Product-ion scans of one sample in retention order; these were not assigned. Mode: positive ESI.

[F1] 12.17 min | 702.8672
strong, > 50 % | 226.951
medium, 15–50 % | 362.928, 158.966
weak, ≤ 15 % | 294.939, 90.977, 123.040, 137.056, 200.953, 701.365, 430.919, 216.922, 325.168, 237.114, 498.899

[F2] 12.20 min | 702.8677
strong, > 50 % | 226.954
medium, 15–50 % | 362.929, 158.965
weak, ≤ 15 % | 430.914, 137.058, 200.951, 197.087, 90.976, 237.115, 699.647, 311.147, 123.042, 228.958, 381.191

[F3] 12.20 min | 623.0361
strong, > 50 % | 623.031, 540.006, 226.952
medium, 15–50 % | 158.964, 216.923, 477.994, 558.022, 200.950, 90.977, 475.997
weak, ≤ 15 % | 416.964, 351.957, 237.109, 123.042

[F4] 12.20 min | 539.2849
strong, > 50 % | 200.953
medium, 15–50 % | 256.266, 237.108
weak, ≤ 15 % | 537.268, 284.297, 64.978, 336.924, 179.068, 283.113, 131.007, 226.949, 197.080, 341.174, 90.977

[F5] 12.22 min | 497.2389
strong, > 50 % | 90.977, 158.964
medium, 15–50 % | 226.949
weak, ≤ 15 % | 237.109, 123.041, 267.118, 207.096, 263.131, 277.140, 137.055, 381.791, 221.118, 124.049, 177.084

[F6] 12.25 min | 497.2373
strong, > 50 % | 158.964, 90.977, 226.951
medium, 15–50 % | 237.110, 123.043
weak, ≤ 15 % | 137.056, 121.063, 124.050, 293.138, 83.060, 495.255, 307.148, 209.079, 225.076

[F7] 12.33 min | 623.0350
strong, > 50 % | 623.032, 226.951
medium, 15–50 % | 216.922, 352.898, 200.951
weak, ≤ 15 % | 281.137, 336.927, 362.924, 420.883, 621.335, 158.964, 540.004, 193.086, 621.439

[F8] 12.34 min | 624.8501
strong, > 50 % | 622.030
medium, 15–50 % | 623.032
weak, ≤ 15 % | 540.005, 226.953, 216.925, 158.967, 200.953, 558.010, 90.978, 475.990, 393.973, 218.920, 209.079, 123.042

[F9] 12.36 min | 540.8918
strong, > 50 % | 200.953
medium, 15–50 % | 123.043
weak, ≤ 15 % | 539.279, 237.110, 226.953, 336.931, 132.988, 158.965, 256.264, 181.086, 197.081, 209.081, 239.091, 235.129

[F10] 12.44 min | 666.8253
strong, > 50 % | 226.951
medium, 15–50 % | 158.964, 237.109, 362.925
weak, ≤ 15 % | 430.912, 200.956, 663.337, 394.884, 367.170, 664.429, 663.481, 137.055, 339.142, 323.151

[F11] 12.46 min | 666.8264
strong, > 50 % | 226.951
medium, 15–50 % | 200.953, 362.926, 336.931
weak, ≤ 15 % | 665.311, 227.956, 341.153, 267.126, 430.920, 664.343, 309.137, 207.101, 537.277, 403.216

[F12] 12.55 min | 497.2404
strong, > 50 % | 158.963, 90.977, 226.952
weak, ≤ 15 % | 123.041, 251.129, 237.107, 181.083, 223.094, 407.198, 235.131, 236.134, 307.150, 279.154, 367.177

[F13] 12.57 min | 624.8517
strong, > 50 % | 622.030
medium, 15–50 % | 623.036, 540.005
weak, ≤ 15 % | 226.952, 158.964, 216.923, 477.991, 200.953, 455.983, 558.015, 123.043, 541.008, 209.077, 218.920

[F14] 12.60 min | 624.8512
strong, > 50 % | 622.030
medium, 15–50 % | 623.033
weak, ≤ 15 % | 226.951, 540.006, 216.924, 200.954, 477.985, 90.977, 558.020, 181.085, 123.042, 158.962

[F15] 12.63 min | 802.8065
strong, > 50 % | 226.952
medium, 15–50 % | 158.965, 362.928
weak, ≤ 15 % | 200.952, 311.147, 430.914, 137.058, 216.924, 336.925, 123.044, 103.013, 467.229, 799.670, 237.115

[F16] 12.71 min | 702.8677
strong, > 50 % | 226.952
medium, 15–50 % | 158.964, 362.927
weak, ≤ 15 % | 430.914, 200.951, 90.977, 123.043, 294.940, 227.957, 125.021, 235.133, 421.224, 159.039, 349.196

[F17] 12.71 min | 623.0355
strong, > 50 % | 540.006, 623.033, 226.951
medium, 15–50 % | 158.965, 477.990, 216.925, 200.952, 475.992
weak, ≤ 15 % | 393.968, 455.986, 558.023, 237.111, 413.968, 123.043

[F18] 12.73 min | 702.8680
strong, > 50 % | 226.952
medium, 15–50 % | 158.964, 362.928
weak, ≤ 15 % | 294.939, 90.976, 430.923, 227.957, 123.043, 700.596, 281.135, 193.081, 153.052, 383.171, 137.060

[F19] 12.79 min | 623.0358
strong, > 50 % | 623.032, 226.950
medium, 15–50 % | 216.923, 352.896, 420.885
weak, ≤ 15 % | 218.919, 158.965, 540.006, 351.182, 90.975, 430.916, 620.294, 251.128, 621.355

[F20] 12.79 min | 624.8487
strong, > 50 % | 622.030
medium, 15–50 % | 623.035
weak, ≤ 15 % | 226.951, 540.006, 216.925, 558.021, 158.966, 477.983, 123.042, 413.978, 90.977, 218.916, 137.058, 455.986

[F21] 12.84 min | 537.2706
strong, > 50 % | 200.953
medium, 15–50 % | 237.106
weak, ≤ 15 % | 284.300, 177.088, 256.265, 336.929, 90.976, 307.150, 123.044, 251.126, 64.979, 158.968, 179.102, 181.082

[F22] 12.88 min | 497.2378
strong, > 50 % | 158.964, 226.954, 90.977
weak, ≤ 15 % | 121.064, 123.042, 223.094, 249.110, 107.968, 495.244, 137.056, 177.094, 164.084, 103.013, 235.116

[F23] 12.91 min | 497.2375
strong, > 50 % | 158.964, 90.977, 226.952
medium, 15–50 % | 123.042
weak, ≤ 15 % | 237.111, 495.255, 381.800, 137.057, 221.112, 263.129, 179.065, 253.103, 195.097, 211.097

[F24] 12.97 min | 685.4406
strong, > 50 % | 685.435
medium, 15–50 % | 226.952
weak, ≤ 15 % | 683.626, 216.922, 218.921, 123.044, 90.976, 200.953, 369.188, 298.973, 179.068, 125.020, 197.078, 336.927

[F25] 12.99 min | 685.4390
strong, > 50 % | 685.436
weak, ≤ 15 % | 226.952, 216.924, 158.965, 218.926, 683.336, 683.620, 123.042, 179.070, 311.142, 200.953, 251.127, 237.108, 195.097

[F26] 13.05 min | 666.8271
strong, > 50 % | 226.953
medium, 15–50 % | 362.927, 336.930, 200.954, 663.455, 394.888
weak, ≤ 15 % | 430.912, 607.399, 158.964, 237.106, 664.457, 209.086, 551.336, 326.896

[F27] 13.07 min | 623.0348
strong, > 50 % | 623.032, 540.006, 226.952
medium, 15–50 % | 200.954, 477.995, 475.995, 558.019, 158.965, 216.921
weak, ≤ 15 % | 90.977, 393.972, 413.977, 541.014, 415.973

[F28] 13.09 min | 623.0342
strong, > 50 % | 623.031, 540.002, 226.952
medium, 15–50 % | 477.993, 158.964, 558.013, 393.976, 90.978, 216.924, 415.972
weak, ≤ 15 % | 331.946, 541.008, 123.045, 200.950

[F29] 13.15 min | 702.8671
strong, > 50 % | 226.952
medium, 15–50 % | 362.927
weak, ≤ 15 % | 158.965, 430.916, 90.976, 294.938, 227.955

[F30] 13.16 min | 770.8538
strong, > 50 % | 226.952
medium, 15–50 % | 362.927, 430.916
weak, ≤ 15 % | 158.965, 294.939, 498.904, 227.955, 90.977, 336.926, 200.953, 566.888, 431.915, 363.934, 634.873

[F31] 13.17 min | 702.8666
strong, > 50 % | 226.952
medium, 15–50 % | 362.927, 158.964
weak, ≤ 15 % | 90.977, 430.913, 294.939, 227.955

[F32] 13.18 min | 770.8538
strong, > 50 % | 226.952
medium, 15–50 % | 362.927, 430.913
weak, ≤ 15 % | 294.940, 158.964, 90.977, 498.903, 227.956, 200.953, 566.895, 363.934, 431.913

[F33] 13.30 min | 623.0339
strong, > 50 % | 623.031, 540.006
medium, 15–50 % | 477.986, 558.018, 455.987
weak, ≤ 15 % | 280.894, 393.969, 541.006, 475.990, 415.975, 289.940, 413.985, 353.956, 274.931

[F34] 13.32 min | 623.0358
strong, > 50 % | 623.033, 540.006
medium, 15–50 % | 477.988, 558.023
weak, ≤ 15 % | 415.971, 393.970, 413.979, 455.991, 475.997, 541.011, 280.897, 309.953, 290.928, 353.958

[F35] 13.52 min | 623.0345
strong, > 50 % | 623.031, 540.006
medium, 15–50 % | 477.989, 558.017, 475.991, 455.985, 393.970
weak, ≤ 15 % | 413.978, 415.971, 541.007, 331.956, 289.944, 291.936, 351.959

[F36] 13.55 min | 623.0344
strong, > 50 % | 623.032, 540.004
medium, 15–50 % | 477.990, 558.017, 475.994, 393.969
weak, ≤ 15 % | 415.973, 455.986, 413.978, 541.010, 331.955, 351.963, 478.991

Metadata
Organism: Homo sapiens
Instrument: maXis
Clinical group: healthy
Material: feces
Title: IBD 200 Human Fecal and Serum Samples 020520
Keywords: human, fecal, IBD
MassIVE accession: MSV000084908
